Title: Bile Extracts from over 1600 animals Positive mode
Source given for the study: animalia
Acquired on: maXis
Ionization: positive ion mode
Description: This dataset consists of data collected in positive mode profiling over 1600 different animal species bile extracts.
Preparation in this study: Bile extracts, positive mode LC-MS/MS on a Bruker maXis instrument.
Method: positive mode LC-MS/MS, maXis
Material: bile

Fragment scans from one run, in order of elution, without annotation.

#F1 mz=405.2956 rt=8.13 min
405.2986 1000
403.4117 789
402.4076 509
402.2831 67
390.3384 132
386.3330 102
372.2730 82
359.3320 74
317.2458 143
317.2044 84
264.2693 251
263.2530 78
250.1756 71
185.0770 67
184.0755 779
184.0455 126
179.1152 67
161.1004 80
149.1328 85
126.0438 119
107.0911 73
105.0793 86

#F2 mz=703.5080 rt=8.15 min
703.5094 1000
701.6468 22
701.6040 29
701.4894 55
701.4005 19
700.6470 13
700.5975 13
700.4926 19
700.4444 15
424.2755 12
423.2698 66
393.3869 14
393.3034 14
392.3146 12
368.2521 16
367.3682 33
367.2432 85
364.3304 11
352.3578 20
351.2435 21
282.2768 15
184.0753 235

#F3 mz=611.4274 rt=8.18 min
611.4272 385
609.5757 42
609.5320 95
609.4349 52
608.5104 50
357.1945 50
335.2202 156
333.3270 57
333.1961 78
331.3097 46
321.2400 54
318.2144 201
317.2069 1000
195.1059 44
184.0791 91

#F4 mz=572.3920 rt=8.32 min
572.3942 1000
570.5704 69
570.4512 73
570.4130 59
569.5676 59
513.3806 43
512.3636 200
461.2645 84
460.2668 297
400.2422 207
348.1423 58
317.1742 56
288.1215 103
267.1392 53
266.1398 393
249.1348 59
248.1292 345
220.1356 98
203.1253 55
202.1254 179
175.1143 47
165.0953 49

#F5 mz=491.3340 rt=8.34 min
491.3322 1000
489.5078 136
489.4416 79
489.3935 120
489.3319 76
488.3568 60
465.3773 67
464.3975 206
380.2142 99
379.2046 386
270.3079 90
267.0847 62
226.2139 54
216.1393 178
213.1416 53
209.2104 121
208.2070 330
201.1192 214
201.0901 42
196.2000 48
195.0998 244
178.0948 49

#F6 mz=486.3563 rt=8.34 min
486.3568 1000
484.4926 67
483.3477 128
469.3805 51
375.2296 125
374.2335 271
284.1766 65
262.1050 53
226.2210 68
208.2085 474
208.0558 51
207.1847 48
206.1926 167
195.1019 159
195.0766 50
177.1732 68
165.0985 84
158.0982 50
136.0830 60
121.0688 50
119.0978 54
109.1063 49

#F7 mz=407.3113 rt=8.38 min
407.3104 1000
405.4091 10
405.3362 24
405.2909 10
405.1810 11
374.2680 12
363.2050 11
362.2160 12
347.3010 15
323.2701 11
320.2727 34
319.2608 128
267.1724 14
266.1733 22
264.2703 98
227.1628 11
185.0950 13
184.0747 178
183.1255 12
163.1561 11
144.1436 12
125.0046 33

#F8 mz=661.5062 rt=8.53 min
659.6465 312
659.4841 1000
658.6612 209
658.5803 129
658.4698 420
629.4757 137
628.4705 388
521.5109 222
520.5082 873
503.5019 303
502.4974 847
382.2610 135
381.2607 637
381.2122 120
367.2442 712
351.2516 247
351.2220 119
336.3281 442
209.2112 217
208.2095 990
206.1921 133
135.1203 139

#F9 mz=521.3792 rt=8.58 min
521.3798 578
519.5580 219
226.1147 106
225.1113 1000

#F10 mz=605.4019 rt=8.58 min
605.4014 1000
603.5914 50
603.5542 38
603.4553 268
602.4489 87
546.3790 80
545.3793 262
494.2843 46
493.2741 136
489.3216 41
434.2555 39
433.2556 151
349.2352 102
321.1337 51
226.0799 103
225.0781 704
208.0697 32
207.0688 164
197.0844 50
189.0569 39
179.0718 60
161.0649 67

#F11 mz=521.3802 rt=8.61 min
521.3762 514
519.5551 520
519.4117 73
518.5483 78
502.4265 43
226.1147 178
225.1106 1000

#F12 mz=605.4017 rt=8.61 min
605.3991 1000
603.5937 99
603.4480 583
602.5742 58
602.4373 274
546.3934 83
545.3779 261
494.2747 52
493.2749 175
490.3148 105
434.2625 41
433.2560 189
350.2440 47
349.2343 216
249.1469 41
226.0808 81
225.0779 853
209.1163 70
207.0661 134
197.0846 44
179.0736 135
161.0635 86

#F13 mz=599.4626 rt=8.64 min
599.4615 1000
597.5972 178
597.4551 572
596.5839 209
596.4541 550
596.3878 101
570.4260 565
569.5764 110
552.4225 98
542.4272 211
524.4183 92
490.3078 146
349.2300 101
340.3538 96
321.2361 109
320.2267 248
319.2236 507
318.2107 134
317.2076 492
311.2910 137
301.2119 102
283.2654 116

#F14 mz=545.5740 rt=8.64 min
545.5743 1000
543.5612 97
543.4435 27
543.3711 10
542.5534 140
542.4196 13
530.4471 15
529.4256 43
528.4250 68
528.3752 26
517.3505 11
372.3192 10
264.2720 13
264.1950 21
263.1182 23
262.1219 67
253.1458 10
251.1285 19
225.1097 10
221.0748 9
218.1502 10
109.1028 12

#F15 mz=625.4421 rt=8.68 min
625.4423 651
623.4678 42
623.0280 42
622.0273 199
349.2299 106
335.2197 43
331.2223 207
318.2086 194
317.2072 1000

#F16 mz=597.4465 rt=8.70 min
597.4480 709
595.5921 154
595.4470 508
594.5834 75
594.4737 45
594.4157 47
583.4700 59
568.4338 80
341.3381 42
340.3556 60
320.2318 75
319.2260 298
318.2109 240
317.2086 1000
315.1903 128
312.3253 71
311.2963 99
301.2087 52
283.2610 59
121.1068 45

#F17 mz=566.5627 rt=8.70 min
566.5616 1000
564.5707 41
564.5033 48
564.3730 12
563.5836 40
563.4013 10
538.4277 10
538.4104 9
467.3482 10
325.3261 17
324.3262 25
323.3185 12
322.3007 14
310.3474 10
300.2899 10
297.2958 23
296.2961 113
294.2763 8
285.2327 8
264.2746 17
258.1118 12
122.0599 8

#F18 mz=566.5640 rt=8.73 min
566.5619 1000
564.5979 30
564.5291 31
564.4625 25
564.4152 20
564.3372 9
563.5850 47
563.5319 14
563.3986 17
547.4545 11
546.4400 9
538.4251 9
324.3259 30
322.3105 19
301.1050 10
300.2912 13
297.2950 23
296.2963 62
294.2780 11
284.2959 11
277.2186 10
258.1096 15

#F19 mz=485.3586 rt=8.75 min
485.3580 1000
483.4214 42
483.3080 43
482.3947 46
456.3566 47
453.3924 43
443.4094 39
438.3733 101
219.1205 40
219.0618 63
218.1137 97
216.1353 42
215.1497 42
202.1200 88
202.0760 41
201.1111 40
188.1092 69
187.0997 69
178.1230 44
175.0422 38
164.1100 45
138.0979 57

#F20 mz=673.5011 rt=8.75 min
673.4995 1000
671.6788 31
671.6317 65
671.5969 48
671.4847 219
671.4017 49
670.5901 71
670.5139 34
670.4793 38
571.3617 27
485.3226 58
393.2579 41
392.2442 32
391.2457 68
379.2206 41
365.2251 26
347.2897 30
339.2855 27
335.2169 106
317.2141 34
225.1139 24
135.1263 26

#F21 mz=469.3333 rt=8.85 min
330.1723 53
329.1680 239
247.1293 85
216.1394 767
207.1036 198
205.1248 65
201.1171 1000
189.0150 223
188.1111 134
187.1136 49
186.0955 78
173.0870 81
171.0081 45
165.0931 88
147.0812 41

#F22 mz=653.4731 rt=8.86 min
653.4728 1000
651.6180 13
651.4965 55
651.4575 59
650.4969 19
375.2535 14
374.2396 15
373.2311 66
372.2173 9
359.2514 19
359.2068 11
349.2357 17
347.2080 12
339.1842 11
337.2748 24
335.2227 62
319.2270 17
318.2109 17
317.2070 124
208.0925 9
109.1043 10
95.0936 10

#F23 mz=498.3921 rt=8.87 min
217.1428 138
216.1394 907
202.1209 158
201.1165 1000
188.1088 91
173.0862 60

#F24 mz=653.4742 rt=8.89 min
653.4739 1000
651.6238 15
651.5771 20
651.5203 55
651.4683 46
650.5701 14
650.4865 23
375.2472 16
374.2344 19
373.2302 98
367.2097 14
363.2149 14
359.2502 19
349.2399 16
342.2022 22
338.2748 12
335.2201 46
331.2290 13
318.2088 48
317.2068 248
317.1517 22
315.1848 13

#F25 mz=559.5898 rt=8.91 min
559.5903 1000
557.5727 52
557.4995 17
557.4315 27
556.5749 53
543.4581 9
542.4563 20
540.5331 10
539.5346 15
539.5066 11
538.5201 22
520.5120 11
322.2943 7
304.2245 16
270.2752 13
262.2509 25
257.1789 9
256.1703 17
252.2676 18
241.1508 14
202.1170 9
109.1080 9

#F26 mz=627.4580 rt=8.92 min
627.4575 643
625.4452 298
624.4664 101
350.2408 62
349.2336 1000
347.2125 191
337.2274 51
336.2173 59
335.2161 270
334.2079 97
333.2033 362
331.2215 176
330.2029 80
320.2292 43
319.2237 168
318.2046 88
317.2087 638
317.1499 61
277.2119 53
249.1478 211
209.1156 119
195.1027 99

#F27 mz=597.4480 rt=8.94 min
597.4479 460
595.5656 64
595.4525 52
594.5779 49
594.5010 42
594.4584 45
341.1917 49
321.2439 79
319.2231 169
318.2133 253
317.2070 1000
316.2026 70
315.1902 113
314.2122 73
312.3178 45
135.1223 44

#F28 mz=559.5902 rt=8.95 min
559.5889 1000
557.5785 76
557.4869 20
557.4424 35
557.4127 31
556.5710 39
556.4990 30
556.4577 17
556.4108 12
542.4279 12
538.5227 10
304.2178 11
284.2928 11
279.1603 10
271.2743 10
270.2813 26
266.2809 10
265.1765 12
262.2562 17
252.2616 12
241.1444 12
202.1250 11

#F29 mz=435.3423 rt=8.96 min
435.3450 1000
433.3604 195
433.2837 52
404.3441 78
401.3474 138
401.2697 51
389.2193 48
378.3436 54
378.3041 54
374.3383 49
231.1611 60
216.1405 62
203.1097 55
192.1058 48
191.0377 72
182.0935 45
167.0775 46
163.1460 49
162.0537 65
138.0546 47
135.1233 46
122.0894 45

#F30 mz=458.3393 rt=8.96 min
458.3395 1000
404.2874 52
403.2815 341
402.2763 903
389.2632 37
388.2588 103
375.2499 126
374.2444 287
358.2547 61
322.2190 53
191.0817 44
136.0798 76
108.0490 40

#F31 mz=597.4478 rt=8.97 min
597.4503 978
595.5689 102
595.4936 84
595.4592 110
595.4142 116
594.6158 64
594.5769 91
594.4205 84
594.3930 76
532.4674 63
332.2141 63
321.2383 78
319.2232 243
318.2033 195
317.2076 1000
316.2063 75
315.1945 205
315.1596 63
314.2072 83
312.3288 73
283.2594 70
216.1446 87

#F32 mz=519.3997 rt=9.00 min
519.3994 1000
517.5317 90
517.4337 89
516.5013 21
516.4381 99
516.3685 25
516.3226 18
502.4430 18
502.4073 24
498.4471 22
498.4149 29
485.3862 19
477.3592 41
477.3325 30
282.2754 20
265.2787 35
264.2694 115
262.2573 30
252.2691 19
238.1505 21
237.1490 176
232.1329 18

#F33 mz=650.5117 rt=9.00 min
648.4551 54
647.4489 59
632.4927 149
631.4875 477
630.4855 1000
617.4711 76
616.4648 307
615.4610 634
570.4270 59
404.2206 104
366.2044 130
365.1931 106
364.1892 329
362.1737 168
352.1886 98
351.1804 208
350.1707 193
349.1657 478
338.1734 56
337.1607 65
336.1586 214
202.1248 227

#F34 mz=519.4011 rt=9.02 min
519.3979 1000
517.5500 138
517.4961 78
517.4335 161
517.3687 112
516.5167 44
516.4332 129
498.4336 48
488.4575 42
461.3431 63
460.3175 73
282.2730 38
270.3190 44
265.2710 53
264.2683 209
252.2738 55
238.1492 47
237.1492 153
232.1280 36
217.1438 33
165.0829 54
137.0996 39

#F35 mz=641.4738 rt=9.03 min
641.4741 1000
639.5973 72
639.4678 201
638.5928 52
638.5624 68
638.4814 84
625.4494 131
624.4395 153
363.2531 155
363.2142 61
361.2341 144
359.2142 50
351.2466 213
350.2371 88
349.2344 362
349.1863 59
348.2256 52
347.2184 152
345.2374 64
335.2079 99
331.2223 203
331.1649 59

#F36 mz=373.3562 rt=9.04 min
373.3567 1000
359.3201 15
358.3348 20
205.1641 8
177.1385 20
163.1277 29
151.1263 8
150.1213 13
149.1077 44
138.1156 18
137.1112 182
136.1029 53
135.0908 12

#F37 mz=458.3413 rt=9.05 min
458.3387 1000
444.3170 21
442.4301 32
429.2949 24
428.3553 26
428.2846 28
416.2806 28
415.2913 51
405.3057 25
404.2879 75
403.2849 68
402.2748 205
400.2592 63
389.2781 29
388.2672 40
386.2445 34
375.2491 39
374.2481 140
372.2281 39
346.2189 24
262.1271 34
108.0495 35

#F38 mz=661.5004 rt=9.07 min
661.5018 1000
659.6443 82
659.4911 569
658.6235 49
658.5078 248
630.4866 40
629.4843 85
628.4916 162
616.4564 36
380.2400 57
379.2462 222
378.2720 49
378.2369 29
377.2637 103
377.2198 81
367.2468 77
366.2300 79
365.2292 271
349.2318 36
347.2142 39
315.1952 70
235.1341 30

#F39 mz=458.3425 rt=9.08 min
458.3401 1000
446.3656 49
429.3516 102
428.3540 662
428.2440 45
415.2885 84
404.2803 73
404.2489 47
403.2641 44
402.2790 184
401.3601 130
400.3588 489
400.2794 69
395.3359 60
389.2728 74
388.2690 82
374.2435 111
361.2314 59
360.2291 61
232.1335 46
136.0832 125
108.0463 42

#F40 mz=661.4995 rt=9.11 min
661.4956 1000
659.6463 68
659.4932 619
658.6133 48
658.5110 207
630.4880 60
629.4819 63
628.4863 109
616.4800 72
592.5283 73
380.2642 43
379.2444 199
377.2298 74
367.2473 117
366.2431 46
365.2245 211
365.1752 38
363.2158 39
347.2147 65
315.1954 110
303.2268 53
235.1303 103

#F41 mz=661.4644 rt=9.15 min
661.4644 1000
659.6486 25
659.5035 156
658.5001 77
602.4481 76
601.4412 177
592.5249 59
550.3379 42
549.3354 142
489.3174 125
437.2138 35
379.2467 45
377.1925 45
365.2282 61
243.0862 42
226.0811 56
225.0764 391
207.0679 81
197.0831 29
189.0575 31
179.0713 37
161.0623 43

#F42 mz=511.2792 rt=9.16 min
509.4175 49
509.3580 68
509.3202 45
508.4750 42
469.3369 52
256.2682 77
256.1720 100
208.2059 71
202.1259 72
174.0921 54
160.9512 49
142.9429 1000

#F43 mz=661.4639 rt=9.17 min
661.4658 1000
659.5142 490
658.5027 197
602.4442 75
601.4393 185
601.3641 33
592.5291 35
550.3368 44
549.3372 148
546.3735 49
490.3165 43
489.3159 125
379.2447 67
377.2640 66
377.1967 35
365.2278 59
351.2450 53
226.0793 52
225.0768 459
207.0674 82
179.0705 56
161.0636 46

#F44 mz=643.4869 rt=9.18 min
643.4882 808
641.4879 126
625.4384 86
624.4385 164
365.2677 51
364.2517 212
363.2483 1000
361.2341 51
351.2499 152
350.2284 45
349.2344 67
349.2074 44
347.2194 71
335.2180 80
331.2245 61
281.1366 65
264.2655 58
263.1579 99
248.1326 58
210.1172 67
209.1156 391
164.9225 64

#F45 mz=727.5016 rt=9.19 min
725.5155 1000
710.4993 192
709.4894 192
666.4972 189
666.4515 121
660.5060 122
659.5281 209
592.5211 127
543.4879 166
542.4875 447
469.2726 163
448.2640 279
448.2376 154
447.2592 760
431.2593 159
431.2260 129
430.2463 263
429.2498 968
429.1782 139
414.2292 259
264.2685 274
216.1414 144

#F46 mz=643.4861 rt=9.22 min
643.4888 1000
641.4785 159
641.4179 113
640.5003 92
625.4493 80
624.4350 80
364.2534 207
364.1915 46
363.2471 907
363.1644 48
351.2524 71
349.2367 109
333.2356 49
331.2285 86
281.1313 46
264.2654 120
263.1597 82
248.1274 51
232.9119 46
210.1194 57
209.1158 278
165.0952 54

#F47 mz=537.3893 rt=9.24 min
537.3885 1000
535.4303 47
535.3058 13
534.4302 31
534.3596 9
520.5425 10
517.4227 15
516.4200 18
506.3860 11
283.2944 13
264.2755 10
263.2537 13
262.2452 12
257.1670 12
256.1688 45
241.1463 10
209.1008 13
208.1093 14
207.1924 17
206.1920 47
142.9444 14
133.1082 10

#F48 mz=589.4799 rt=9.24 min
589.4795 1000
587.6221 127
587.5834 136
587.4657 566
586.6033 84
586.5213 258
586.4598 131
571.4875 109
570.4849 344
569.4667 100
568.4698 108
335.2557 118
333.2358 82
332.2309 125
331.2269 268
322.3103 65
319.2242 57
307.2205 257
306.2405 74
293.2088 181
277.2131 83
275.2029 84

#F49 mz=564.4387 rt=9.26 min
564.4388 1000
562.4761 80
561.4305 11
546.4862 10
545.4734 27
544.4719 66
445.3844 10
444.3836 42
444.3060 10
328.3318 10
327.3338 17
325.3207 18
310.3093 21
308.2962 26
298.1421 51
286.1462 11
268.2986 9
264.2674 13
262.2500 14
203.1083 10
178.0894 13
121.0680 32

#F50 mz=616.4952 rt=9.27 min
616.4929 1000
614.4788 514
614.3851 69
613.4746 554
586.6037 84
585.6068 207
336.2551 124
335.2538 738
334.2376 76
333.2402 227
332.2279 193
331.2222 402
324.2581 72
323.2524 366
322.2434 99
321.2400 370
320.2259 69
319.2208 226
318.2097 81
317.2077 98
315.2249 77
301.2127 123

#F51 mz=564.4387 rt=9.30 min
564.4407 1000
562.4858 103
562.4504 87
562.4117 46
561.4670 31
544.4600 85
445.3676 19
444.3876 39
327.3337 24
325.3203 21
310.3123 17
308.2924 20
308.2224 17
298.1494 57
296.2986 17
262.2564 22
203.1139 18
163.1131 22
151.0780 22
142.9398 24
121.0711 62
109.1086 19

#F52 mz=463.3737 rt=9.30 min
463.3749 1000
461.4277 65
461.3745 46
461.3151 38
460.4604 57
460.4269 69
460.3590 92
448.3915 42
445.3665 41
431.3853 42
430.3775 62
429.3705 73
401.3960 53
377.2802 40
364.3170 59
312.2586 38
252.1193 54
248.1369 37
225.0363 44
196.0627 49
177.0553 42
107.0952 38

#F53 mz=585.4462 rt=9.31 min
585.4454 947
583.5952 42
582.6000 53
570.4832 51
332.2277 199
331.2232 1000

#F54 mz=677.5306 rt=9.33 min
677.5272 1000
675.6251 54
675.4837 593
674.6476 55
674.5054 153
673.4981 42
611.4680 40
607.5486 41
606.5477 98
563.3422 109
395.2418 44
394.2439 142
394.1728 42
393.2567 96
393.2289 49
383.2594 41
382.2647 215
381.2574 862
361.2423 45
333.1478 38
331.2079 38
317.2010 43

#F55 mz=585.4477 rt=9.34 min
585.4467 939
583.5948 73
582.5966 125
570.4880 55
333.2388 44
332.2277 216
331.2236 1000

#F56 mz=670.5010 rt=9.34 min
670.5027 1000
668.6212 74
668.5082 195
667.5546 112
667.4954 165
614.4620 87
613.4554 438
612.4543 639
606.5364 77
602.5000 93
559.3749 95
558.3754 314
451.3811 70
446.2507 72
393.2607 129
391.2716 69
388.2540 74
387.2426 107
377.2302 66
376.2728 69
331.1776 85
317.2038 87

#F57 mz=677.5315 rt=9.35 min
677.5317 1000
675.6371 106
675.4922 928
674.6674 61
674.6256 53
674.5156 390
612.4492 63
611.4636 56
607.5452 98
606.5352 132
564.3583 76
563.3585 111
396.2551 56
395.2354 60
394.2547 109
393.2591 104
391.2491 51
382.2601 183
381.2585 842
379.2469 73
317.2384 50
216.1400 75

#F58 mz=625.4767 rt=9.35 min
625.4786 1000
623.6215 120
623.5310 124
623.4575 143
623.0341 267
622.0309 794
561.5010 194
560.4988 973
560.4173 99
540.0039 111
343.2178 112
343.1873 102
333.2423 148
319.2184 117
318.2129 152
317.2103 466
301.2149 115
261.1456 91
216.1355 156
215.1297 83
214.1257 105
202.1287 84

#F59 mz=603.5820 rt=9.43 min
601.6110 159
601.4856 258
600.6283 138
600.5491 148
600.5055 105
368.3674 265
367.3629 908
365.3499 70
351.3452 69
350.3371 328
341.3528 167
340.3388 202
339.3360 1000
327.2191 104
326.2140 141
325.2086 714
323.1945 101
322.3106 324
321.2399 82
277.2168 84
227.0364 144
121.1080 72

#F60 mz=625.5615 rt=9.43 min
625.5638 1000
623.6431 21
623.5600 19
623.4973 30
623.4448 22
623.0333 51
622.0236 132
611.4289 25
610.4259 88
561.4916 23
560.4988 159
540.0066 33
366.2084 61
345.2342 33
333.2365 67
317.2041 56
317.1761 30
301.2131 49
217.1469 43
216.1394 136
202.1277 58
201.1158 42

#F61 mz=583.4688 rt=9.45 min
583.4669 1000
581.5907 15
581.4534 26
580.5839 28
580.5508 18
331.2188 86
330.2132 17
329.2112 31
304.2289 39
303.2294 375
302.2470 42
302.2157 16
301.2147 37

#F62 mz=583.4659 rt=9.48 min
583.4668 1000
581.5756 52
580.5883 52
580.5325 43
568.4867 25
568.4491 23
567.5458 28
564.5024 22
551.5097 23
331.2135 74
329.2033 53
306.2816 65
305.2106 23
304.2149 79
303.2259 312
302.2299 33
301.2098 49
298.2994 27
165.0940 35
165.0842 28
161.1348 25
108.0853 22

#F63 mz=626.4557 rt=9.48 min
626.4547 1000
611.4216 72
610.4249 157
560.5018 40
475.2976 32
474.2985 72
406.2364 38
367.3631 30
367.2054 77
366.2045 321
353.1973 31
351.1716 34
350.1756 44
349.1750 94
339.1802 29
338.1742 114
333.2386 29
306.1463 52
217.1440 37
216.1390 56
202.1243 202
151.0784 29
